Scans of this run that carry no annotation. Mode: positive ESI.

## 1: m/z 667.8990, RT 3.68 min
strong (>30%): 89.0600 133.0853 177.1115 659.3812 665.4218 665.9260 667.8993
medium (5-30%): 81.0720 87.0452 122.0647 144.0796 149.0981 151.0764 165.0895 166.0917 193.0446 221.1391 243.1515 252.1707 254.1440 265.1610 283.1725 299.1401 393.2105 613.3387 651.3215 656.9088 657.4152 657.9065 657.9449 659.8868 660.3956

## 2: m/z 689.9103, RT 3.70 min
strong (>30%): 89.0599 133.0851 177.1111 687.4344 687.9374 689.9128
medium (5-30%): 87.0464 90.0620 131.0698 146.0985 166.0900 167.0894 175.0962 188.1067 243.1189 265.1630 276.1579 343.1681 347.1611 648.3962 673.2974 678.9146 679.4255 679.9271 681.3919 681.8978 683.3884 687.3619 687.8752

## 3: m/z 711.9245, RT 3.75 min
strong (>30%): 89.0590 133.0856 177.1137 221.1385 708.4561 709.4559 711.9224
medium (5-30%): 87.0441 103.0407 117.0899 131.0694 144.0777 151.0741 155.0983 175.0969 199.1249 208.1329 243.1505 255.1065 265.1657 283.1764 353.2183 363.2703 384.2423 389.2345 417.2401 435.2148 441.2837 684.3548 701.4293 703.4153 703.9146 708.3503 709.3915 709.9559 710.0893

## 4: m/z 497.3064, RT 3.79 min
strong (>30%): 89.0605 133.0869 177.1126 215.1278 221.1384
medium (5-30%): 80.0557 87.0461 102.0686 107.0728 111.0752 117.0904 124.0819 144.0779 146.0951 155.0979 164.1044 166.0912 168.1077 178.1125 188.1021 190.1194 199.1241 210.1178 243.1489 265.1660 276.1602 283.1781 301.1186 303.1365 303.1828 374.1467 479.2778 494.3318 495.3070
weak (<5%): 285.1234 305.1474

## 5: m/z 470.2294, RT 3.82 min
strong (>30%): 345.1443
medium (5-30%): 346.1467 468.3083 470.2285
weak (<5%): 213.1015 317.1479

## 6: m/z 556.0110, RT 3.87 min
strong (>30%): 89.0600 133.0857 177.1124
medium (5-30%): 80.0556 87.0429 102.0690 111.0754 124.0793 134.0904 144.0758 146.0939 155.0968 166.0892 188.1024 199.1260 210.1148 215.1280 221.1367 237.1405 243.1480 254.1457 265.1642 276.1570 327.2044 349.1798 554.3490
weak (<5%): 109.1007 117.0904 142.0494 178.1196 209.0959 257.8119 301.1461 379.1143 393.2101 459.2756

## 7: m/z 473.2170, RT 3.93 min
strong (>30%): 473.2175
medium (5-30%): 95.0509 107.0498 137.0586 143.0865 145.0673 157.1036 164.0724 165.0696 166.0841 171.0820 175.1139 177.0933 185.0958 199.1108 209.0971 221.0977 221.1368 227.1086 237.1270 239.1833 241.0804 245.1206 247.0941 249.1324 257.1558 271.1760 281.1194 361.1786 367.1855 369.2083 397.2028 407.1905 413.1984 437.1936 455.2003

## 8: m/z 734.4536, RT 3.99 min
strong (>30%): 215.1283 734.4485
medium (5-30%): 81.0354 89.0605 125.0959 133.0871 177.1120 216.1327 241.1422 259.1537 279.1449 284.1401 303.1813 343.1638 347.2097 468.2049 699.4142 717.4254 718.4396 732.3913
weak (<5%): 207.0609 265.1652 285.1704 313.8809 329.1884 391.2174 407.2611 435.2602 585.0692 591.3139 701.4186 719.4316

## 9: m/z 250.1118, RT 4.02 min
strong (>30%): 182.0498 250.1119
medium (5-30%): 134.0454 165.0210 183.0540 229.0908

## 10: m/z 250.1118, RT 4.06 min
strong (>30%): 182.0492 250.1134
medium (5-30%): 194.0510 195.0496 205.1377
weak (<5%): 111.0810 134.0424 155.9655 163.0555 167.0280 167.1145 182.0909 183.0539 183.0737 227.1131 244.9052

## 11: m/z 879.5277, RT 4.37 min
strong (>30%): 353.2478 389.2688 407.2780
medium (5-30%): 243.1351 307.2421 335.2377 351.2341 354.2511 357.2782 358.2817 369.2374 371.2589 372.2586 387.2512 390.2688 405.2624 406.2682 408.2821 631.3100
weak (<5%): 223.1484 245.1508 308.2469 375.2928 388.2575 779.5534 781.5659

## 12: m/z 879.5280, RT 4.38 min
strong (>30%): 353.2480 389.2697 407.2796
medium (5-30%): 243.1353 307.2405 335.2339 354.2501 357.2805 369.2442 370.2496 371.2605 372.2660 387.2526 388.2540 390.2686 405.2626 406.2650 408.2841 507.2365 508.2440 631.3121 781.5570 799.5692
weak (<5%): 211.1485 213.1637 358.2828 409.2862 633.3406 634.3317

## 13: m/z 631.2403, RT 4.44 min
strong (>30%): 345.1456
medium (5-30%): 133.0841 227.0842 241.0994 346.1475 631.2406
weak (<5%): 180.1017 212.0978

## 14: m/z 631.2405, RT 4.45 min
strong (>30%): 345.1446
medium (5-30%): 227.0799 241.0943 299.1394 346.1505 347.1493 631.2369
weak (<5%): 199.1280 287.1073

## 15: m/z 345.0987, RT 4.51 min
strong (>30%): 345.0958
medium (5-30%): 84.0820 96.0908 101.0660 107.0890 124.1195 148.0395 149.1322 156.0845 159.0821 173.0836 185.0693 185.1525 213.0534 229.0584 230.0855 234.0903 259.0547 263.2186 267.1712 268.1252 269.1803 269.2363 271.1103 284.0673 293.1891 297.2223 299.2037 299.2287 312.0672 324.6906 329.0609 330.0810 333.1787 343.2343
weak (<5%): 171.0142

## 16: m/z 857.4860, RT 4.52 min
strong (>30%): 267.1759 343.1661 367.2252 368.2307 385.2375
medium (5-30%): 121.0638 147.0820 159.0744 161.0948 173.0966 187.0832 187.1175 188.1059 193.1271 298.1293 321.2215 344.1755 349.2157 369.2284 385.1095 386.2394 411.1822 466.2287 528.1501 529.1476 532.1467 548.1409 591.3248 592.3262 615.2779 621.2913 622.2775 622.7796 623.2693 653.2267 854.0569

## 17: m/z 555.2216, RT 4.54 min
strong (>30%): 555.2238
medium (5-30%): 87.0425 131.0882 133.0886 147.1170 162.1140 173.1002 189.0353 199.1148 199.1339 224.0373 252.9274 263.2336 266.8261 277.0869 337.2627 372.1998 413.2380 414.2407 438.3598 443.2446 449.2500 455.3380 474.2319 517.2097 521.2408 529.2032 529.2341 530.1806 530.2296 531.2136 546.5894 547.2340 548.2278 553.2700 553.3612

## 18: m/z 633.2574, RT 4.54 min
strong (>30%): 299.1392 631.2426 633.2571
medium (5-30%): 86.0952 89.0605 124.0793 133.0843 174.0786 177.1108 187.0899 236.1049 242.1099 255.1119 265.1890 267.1130 268.1210 271.1123 271.1434 273.1227 283.1074 285.1236 286.1327 300.1440 300.1825 301.1283 302.1228 309.1306 317.1095 327.1285 427.1444 428.1409 482.2249 590.3110 591.3265 630.2452 631.1851

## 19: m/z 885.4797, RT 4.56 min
strong (>30%): 443.2412 444.2460
medium (5-30%): 119.0841 280.1471 295.1813 343.1658 387.2458 407.2276 409.2815 425.2321
weak (<5%): 191.1428 209.1504 223.1155 390.2070 415.1505 655.2358

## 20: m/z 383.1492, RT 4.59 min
strong (>30%): 365.3138 383.1488
medium (5-30%): 79.0534 86.0676 119.0861 121.1006 129.0687 132.0008 133.1023 138.0724 148.1160 161.0946 173.0992 175.1232 182.0863 196.0495 196.1980 205.1592 206.1850 211.0878 228.1413 234.0609 235.1490 246.1183 246.1720 325.0932 325.1364 330.6582 341.1111 348.1898 348.2936 363.2984 366.3229 381.1768 381.2744 381.3184

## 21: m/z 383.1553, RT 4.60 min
strong (>30%): 85.0883 87.0565 115.0570 121.0623 121.1008 137.0952 149.0431 150.1339 161.1005 171.0786 213.1305 217.1541 225.1305 231.1350 234.1655 242.1106 249.1228 257.1373 271.1463 277.0956 277.1607 285.1790 305.0993 321.1142 340.1974 348.2859 357.1483 361.1086 363.3064 365.3175 366.1179 366.3217 367.2253 381.2350 381.2625 381.3174

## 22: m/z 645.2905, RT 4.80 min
strong (>30%): 295.1054 297.1244 463.2155 494.2260 581.2420
medium (5-30%): 225.1016 238.1067 241.1163 251.1187 253.0980 296.1110 299.1426 328.1630 344.1756 403.1841 417.2303 447.1869 450.2150 451.2222 462.2008 464.2111 495.2203 496.2388 508.2203 522.2224 524.2435 538.2479 571.7027 581.0240 582.2422 583.2628 585.2750 607.2614 613.2596 614.2695 643.2687

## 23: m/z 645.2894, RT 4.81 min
strong (>30%): 297.1231 494.2271 581.2388 582.2452
medium (5-30%): 136.0743 177.1153 189.1031 202.0901 226.1140 227.1176 237.1049 241.1370 251.1183 269.1244 289.2224 295.1102 296.1135 299.1335 301.1548 315.1454 344.1755 450.2029 462.2009 463.2086 464.2171 493.2125 495.2255 522.2317 539.2217 583.2544 585.2674 613.2731 614.2733 642.1389 643.2612 643.3277

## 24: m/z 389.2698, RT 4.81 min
strong (>30%): 389.2667
medium (5-30%): 81.0715 95.0878 121.0995 124.0774 125.0607 131.0852 133.1014 139.0691 140.1131 147.1147 159.1176 161.1302 162.1294 173.0997 181.1234 187.1487 191.1115 191.1472 193.1570 195.1436 199.1095 211.1240 215.1781 228.1675 277.1567 281.2585 285.1686 298.2516 313.9356 325.2966 336.2405 353.2426 367.8866 370.2451 387.2553

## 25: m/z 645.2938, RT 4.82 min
strong (>30%): 297.1206 494.2281 581.2411 582.2416 613.2687
medium (5-30%): 107.0487 152.0772 182.0966 194.0809 238.1061 253.0993 254.1064 285.1191 287.0176 295.1095 296.1088 299.1383 303.1322 310.0903 330.1565 344.1735 404.2028 462.2053 463.2124 465.2123 478.1980 492.2138 503.2079 522.2397 537.2703 583.2460 585.2709 611.9803 614.2665 615.2905 643.2540

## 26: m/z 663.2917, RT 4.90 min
strong (>30%): 337.2743
medium (5-30%): 155.0101 229.0460 234.9725 239.1781 247.0608 319.2573 338.2796 663.2883
weak (<5%): 115.0412 115.0809 121.1024 217.1923 515.3170 645.2767 660.3348 661.3626

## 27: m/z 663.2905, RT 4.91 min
strong (>30%): 337.2748
medium (5-30%): 155.0113 211.0364 229.0506 234.9764 338.2774 339.2859 343.1328 401.0587 645.2672
weak (<5%): 247.0567 491.2803 661.4045

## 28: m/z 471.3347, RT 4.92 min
strong (>30%): 171.1384
medium (5-30%): 172.1407 453.3039 471.3376
weak (<5%): 89.0615 454.3019

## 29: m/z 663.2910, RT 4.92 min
strong (>30%): 337.2751
medium (5-30%): 155.0125 161.1292 247.0534 338.2780 645.2910
weak (<5%): 473.2690

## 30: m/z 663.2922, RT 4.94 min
strong (>30%): 337.2740 338.2787
medium (5-30%): 123.1177 155.0094 229.0446 247.0548 383.0465 473.2630
weak (<5%): 109.0989 234.9784 464.2984

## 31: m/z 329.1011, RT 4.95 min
strong (>30%): 179.0336 329.0988
medium (5-30%): 79.0553 123.0846 197.0432 205.0496
weak (<5%): 135.1145 174.9926 215.1106 252.1350 267.1711 313.2431 317.0758

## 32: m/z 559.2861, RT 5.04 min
strong (>30%): 299.2589
medium (5-30%): 81.9445 90.0633 105.0681 109.0298 111.1181 120.0841 145.0504 152.1611 155.0143 156.0145 165.0928 167.1514 198.1181 210.0160 219.1792 230.1023 256.2609 274.1402 293.2099 300.2639 301.2736 343.1396 357.0597 363.1955 379.2304 379.3101 387.2538 401.1212 423.2421 450.3022 476.3373 519.1834 520.3582 557.2554 559.2825

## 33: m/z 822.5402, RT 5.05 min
strong (>30%): 171.1369 822.5380
medium (5-30%): 89.0626 123.0830 129.0682 133.0900 177.1137 179.0311 193.1188 215.1638 234.0341 256.1590 298.1882 301.1112 302.1312 329.1938 361.2051 392.1830 427.0244 427.1842 435.0026 435.2800 460.0767 460.3512 467.2203 495.1509 511.2666 522.2407 551.2041 560.0821 582.2539 600.8333 603.6217 740.1519 817.1049 820.0268

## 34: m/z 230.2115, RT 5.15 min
strong (>30%): 202.2166 230.2102
medium (5-30%): 184.2108 212.1988
weak (<5%): 86.1054 131.1065 152.9965 157.0999 181.9498 202.0437 202.1303 203.2062 207.9704 213.2025 223.1152

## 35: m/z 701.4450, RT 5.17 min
strong (>30%): 353.2484 371.2598 389.2677
medium (5-30%): 115.0766 161.1348 175.1108 175.1473 195.1388 197.1304 227.1420 229.1559 277.1967 325.2585 335.2362 354.2455 355.2657 372.2559 389.1974 390.2682 406.2946 407.2781 411.2599 698.3858 699.3616
weak (<5%): 120.0837 144.0638 191.1405 255.1582 317.2745 336.2454 370.2412 408.2859 413.3163 509.3375 525.2893 620.1304

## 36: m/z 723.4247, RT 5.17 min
strong (>30%): 411.2491
medium (5-30%): 185.0958 185.1306 232.0939 279.0439 301.1541 337.1182 355.2635 392.0445 407.2900 411.1743 412.2605 413.2582 429.2611
weak (<5%): 83.0494 129.0508 138.0961 145.1185 186.1189 207.0940 212.1092 243.0689 245.1411 252.2282 253.1985 278.1432 312.1524 326.1697 328.1768 377.2218 437.2043 445.2336 531.6736 548.3648 699.9326 721.4219

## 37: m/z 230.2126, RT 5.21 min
strong (>30%): 202.2180 230.2118
medium (5-30%): 184.2109 203.2222 212.1972 213.2024
weak (<5%): 147.1218 170.1646 181.1561 185.9295 197.9768 201.8753 212.1555 226.9270

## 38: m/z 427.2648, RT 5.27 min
strong (>30%): 285.2415
medium (5-30%): 116.0307 133.1030 135.1176 254.2444 255.2516 286.2492 365.2088 366.2169 393.2752 408.2442 409.2534 425.2560
weak (<5%): 126.0875 135.0744 227.1482 410.2588

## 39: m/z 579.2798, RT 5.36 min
strong (>30%): 579.2773
medium (5-30%): 109.0974 118.0886 119.0884 120.0824 121.1012 159.1136 172.0867 179.1281 199.1442 217.1079 224.0895 255.2111 257.1852 273.1122 287.1751 299.1178 301.2475 313.2777 339.1985 340.1929 392.2818 397.2362 409.1620 425.1547 436.3121 459.2376 463.2389 499.2977 519.2570 519.3062 521.2558 542.2230 545.3819 563.0441 576.4033

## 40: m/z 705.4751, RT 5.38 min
strong (>30%): 357.2781 358.2820
medium (5-30%): 195.1387 321.2528 339.2670 375.2900
weak (<5%): 161.1341 215.1817 247.1684

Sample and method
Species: Homo sapiens
Instrument: maXis impact HD
Preparation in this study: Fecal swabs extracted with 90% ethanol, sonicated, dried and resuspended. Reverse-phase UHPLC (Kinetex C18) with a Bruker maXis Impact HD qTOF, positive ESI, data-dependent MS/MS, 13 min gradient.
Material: stool (fecal swab)
Extract: 90% ethanol-water
Method: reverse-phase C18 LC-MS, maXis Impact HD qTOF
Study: American Gut Phase 1 - Metabolomics
Tags: human, stool, fecal, metabolome
